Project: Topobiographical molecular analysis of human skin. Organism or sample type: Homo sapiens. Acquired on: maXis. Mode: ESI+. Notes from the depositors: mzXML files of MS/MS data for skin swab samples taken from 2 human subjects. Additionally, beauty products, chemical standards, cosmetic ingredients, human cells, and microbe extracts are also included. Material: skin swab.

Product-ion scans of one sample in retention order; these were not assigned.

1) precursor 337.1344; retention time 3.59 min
m/z | 相対強度
:-: | :-:
104.0554 | 24
105.0352 | 27
105.0698 | 25
106.0360 | 25
108.0911 | 27
119.0831 | 26
123.0843 | 29
131.0961 | 33
139.1213 | 26
152.0604 | 24
155.1107 | 38
155.1355 | 25
177.0967 | 27
185.1150 | 27
195.0895 | 23
210.0505 | 39
218.0992 | 23
226.1258 | 26
227.0506 | 25
235.0924 | 23
235.1869 | 25
252.1292 | 23
256.1321 | 29
274.0829 | 26
277.1426 | 25
290.1369 | 30
291.1580 | 19
299.2185 | 26
301.0578 | 24
305.0936 | 25
310.1988 | 32
317.1461 | 23
335.1510 | 26
335.1841 | 100
335.2254 | 44

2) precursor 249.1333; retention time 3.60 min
m/z | 相対強度
:-: | :-:
97.9695 | 68
100.0844 | 75
105.0689 | 75
128.0567 | 82
135.0824 | 68
139.1095 | 71
142.0870 | 75
155.0546 | 54
171.0376 | 75
172.1158 | 68
176.0769 | 71
187.1140 | 86
190.0956 | 75
192.1102 | 71
204.0401 | 100
215.1437 | 79
216.0867 | 96
231.1371 | 75
232.0962 | 86
247.0891 | 75
247.1283 | 68

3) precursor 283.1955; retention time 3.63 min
m/z | 相対強度
:-: | :-:
107.0494 | 100
119.0874 | 7
123.0821 | 8
129.0508 | 6
133.0657 | 14
138.1030 | 7
147.0813 | 18
153.1263 | 6
155.1132 | 9
156.0357 | 9
158.0588 | 7
161.0902 | 7
162.1340 | 6
168.9689 | 6
168.9896 | 6
172.0192 | 7
173.0926 | 7
186.1009 | 7
189.1275 | 32
190.1299 | 6
207.0987 | 6
213.0927 | 7
214.0922 | 7
219.1427 | 6
221.2196 | 6
239.1304 | 9
242.0724 | 7
245.1476 | 8
248.2422 | 6
258.9462 | 6
261.2388 | 7
268.1525 | 6
268.2520 | 10
280.0928 | 7
281.1311 | 7
281.1758 | 6

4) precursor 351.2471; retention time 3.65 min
m/z | 相対強度
:-: | :-:
105.0698 | 19
113.0624 | 15
123.0887 | 20
135.1124 | 15
149.1277 | 18
150.0664 | 20
151.0910 | 15
159.1229 | 17
162.8055 | 16
163.1482 | 18
167.0747 | 21
167.1039 | 18
173.1308 | 16
195.0533 | 20
205.1121 | 15
210.9215 | 15
221.1486 | 18
223.1453 | 18
231.1308 | 15
235.1716 | 15
243.1656 | 16
275.1919 | 15
283.0887 | 18
283.1432 | 16
293.2165 | 16
294.2115 | 17
296.0695 | 19
317.1736 | 18
322.6755 | 19
325.1768 | 17
328.1701 | 15
333.1338 | 23
333.2078 | 26
335.1800 | 18
349.1609 | 25
349.1972 | 100

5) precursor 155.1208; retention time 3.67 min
m/z | 相対強度
:-: | :-:
90.9297 | 8
91.0527 | 9
95.0496 | 10
95.0851 | 100
96.0860 | 23
97.9892 | 11
99.0438 | 10
99.0785 | 12
101.0574 | 13
106.0339 | 9
107.0497 | 7
107.0856 | 7
109.1010 | 84
110.0324 | 8
110.1075 | 8
111.0768 | 13
111.9700 | 7
113.0597 | 27
113.9646 | 11
115.0401 | 7
117.0695 | 11
119.0863 | 18
120.0884 | 8
123.0313 | 9
124.0456 | 7
125.0000 | 7
127.1117 | 21
133.0491 | 15
137.0965 | 38
140.0020 | 7
141.0461 | 14
142.0727 | 8
146.0723 | 7
152.0089 | 7
152.9984 | 8

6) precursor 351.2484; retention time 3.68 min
m/z | 相対強度
:-: | :-:
105.0413 | 33
106.0360 | 25
111.0818 | 28
139.0439 | 34
139.0720 | 29
145.0456 | 27
151.1008 | 25
153.0869 | 28
155.1082 | 32
163.0695 | 28
165.0855 | 27
167.0773 | 28
184.1667 | 32
189.1373 | 27
192.0881 | 34
200.0919 | 27
201.1648 | 27
210.1397 | 37
212.0491 | 28
219.1103 | 30
223.1608 | 30
233.1125 | 29
239.1212 | 33
245.0698 | 34
252.1607 | 28
253.1846 | 30
263.0833 | 27
265.1275 | 33
266.1493 | 28
267.1623 | 42
275.1602 | 42
328.0945 | 41
333.2068 | 37
333.6748 | 34
349.1668 | 49
349.1995 | 100

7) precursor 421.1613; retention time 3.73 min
m/z | 相対強度
:-: | :-:
97.0644 | 3
107.0498 | 4
107.0889 | 3
108.9776 | 3
132.0700 | 3
149.0623 | 5
152.0457 | 4
180.0271 | 3
200.0730 | 8
207.0729 | 3
216.0224 | 4
217.1460 | 4
221.1073 | 3
221.1499 | 3
222.0557 | 100
223.0587 | 16
223.1333 | 5
224.0540 | 10
230.1528 | 4
232.1205 | 3
234.0693 | 4
235.1229 | 4
235.1626 | 3
237.0597 | 7
238.0679 | 4
240.0679 | 12
243.0541 | 4
249.0292 | 3
253.0044 | 3
261.1071 | 3
290.0388 | 4
328.0982 | 4
359.1555 | 3
361.1515 | 4
419.2087 | 3
419.2414 | 4

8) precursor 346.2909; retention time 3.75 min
m/z | 相対強度
:-: | :-:
95.0593 | 9
109.0690 | 9
119.0863 | 13
124.0789 | 9
135.1194 | 15
151.1254 | 10
155.1107 | 16
163.0745 | 42
164.0778 | 25
165.0789 | 9
165.1297 | 10
167.0517 | 9
171.0988 | 10
193.1597 | 28
211.1702 | 51
212.1706 | 15
217.1971 | 10
235.1642 | 10
235.2032 | 14
245.1681 | 10
249.1799 | 12
252.2019 | 9
257.1844 | 12
275.2004 | 37
276.2023 | 16
291.1931 | 14
293.2112 | 51
294.2185 | 12
309.1633 | 14
310.2361 | 35
311.2220 | 100
312.0997 | 9
312.2259 | 31
321.0981 | 10
327.1771 | 10
328.2472 | 14

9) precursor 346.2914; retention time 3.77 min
m/z | 相対強度
:-: | :-:
105.0708 | 11
106.0385 | 14
107.0872 | 11
109.1010 | 7
123.1174 | 6
125.0952 | 8
127.0831 | 7
135.0792 | 11
142.0514 | 7
155.1094 | 12
163.0747 | 24
164.0778 | 20
165.0901 | 7
169.1246 | 13
193.1548 | 11
209.1498 | 10
210.1282 | 6
211.1702 | 46
217.1943 | 8
222.0691 | 7
235.2053 | 10
257.1889 | 15
270.0884 | 7
272.9977 | 7
275.1999 | 13
277.0657 | 7
288.0882 | 7
293.2119 | 23
310.2401 | 24
311.2213 | 100
312.2237 | 19
313.2291 | 9
321.0973 | 9
327.1775 | 15
328.2475 | 11
329.2335 | 7

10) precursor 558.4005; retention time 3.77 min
m/z | 相対強度
:-: | :-:
121.0809 | 14
125.0959 | 18
126.0934 | 14
133.0841 | 13
141.1335 | 13
142.0941 | 15
160.0773 | 14
166.9823 | 13
168.1120 | 14
189.1247 | 23
192.0908 | 14
197.1208 | 19
198.0917 | 16
215.1292 | 49
216.1317 | 16
249.1860 | 14
259.1591 | 15
303.1761 | 14
329.0928 | 14
337.1064 | 20
389.1616 | 16
435.2576 | 16
435.3114 | 14
441.1507 | 15
445.2651 | 14
454.2671 | 14
496.2830 | 14
518.5263 | 14
521.3506 | 19
523.3149 | 100
524.3129 | 22
525.3143 | 17
541.3260 | 83
542.3281 | 20
543.3453 | 14
556.7321 | 16

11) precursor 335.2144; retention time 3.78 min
m/z | 相対強度
:-: | :-:
105.0333 | 43
106.0380 | 26
120.0831 | 23
139.1119 | 23
147.0446 | 23
149.0602 | 100
150.0627 | 100
151.1086 | 24
163.1457 | 25
166.0996 | 25
167.1030 | 23
176.1375 | 23
184.0641 | 24
186.0846 | 25
197.1171 | 24
198.0302 | 26
205.1605 | 28
217.1508 | 28
225.1193 | 23
233.1909 | 24
234.0813 | 29
234.9887 | 23
248.0355 | 24
250.0561 | 23
261.1873 | 29
265.1447 | 23
277.0697 | 24
277.1525 | 64
282.1028 | 27
306.7000 | 24
317.2205 | 36
319.1784 | 25
319.2236 | 30
321.1239 | 24
333.1193 | 34
333.2005 | 52

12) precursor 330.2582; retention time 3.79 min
m/z | 相対強度
:-: | :-:
93.0684 | 5
101.0594 | 6
105.0344 | 38
106.0380 | 10
109.0668 | 5
123.0799 | 6
125.0589 | 12
132.9809 | 6
143.8819 | 7
149.0591 | 100
150.0622 | 10
153.0451 | 6
167.0388 | 6
171.0064 | 5
172.0937 | 8
172.9906 | 6
173.0508 | 7
181.1224 | 7
183.1401 | 6
193.0648 | 7
197.1135 | 6
209.1161 | 85
238.1506 | 6
243.1408 | 7
277.1762 | 12
278.1742 | 7
284.1602 | 8
290.0860 | 7
292.1927 | 6
293.1816 | 6
295.1885 | 68
296.1906 | 12
311.0572 | 6
312.0854 | 6
314.0801 | 6
321.6621 | 6
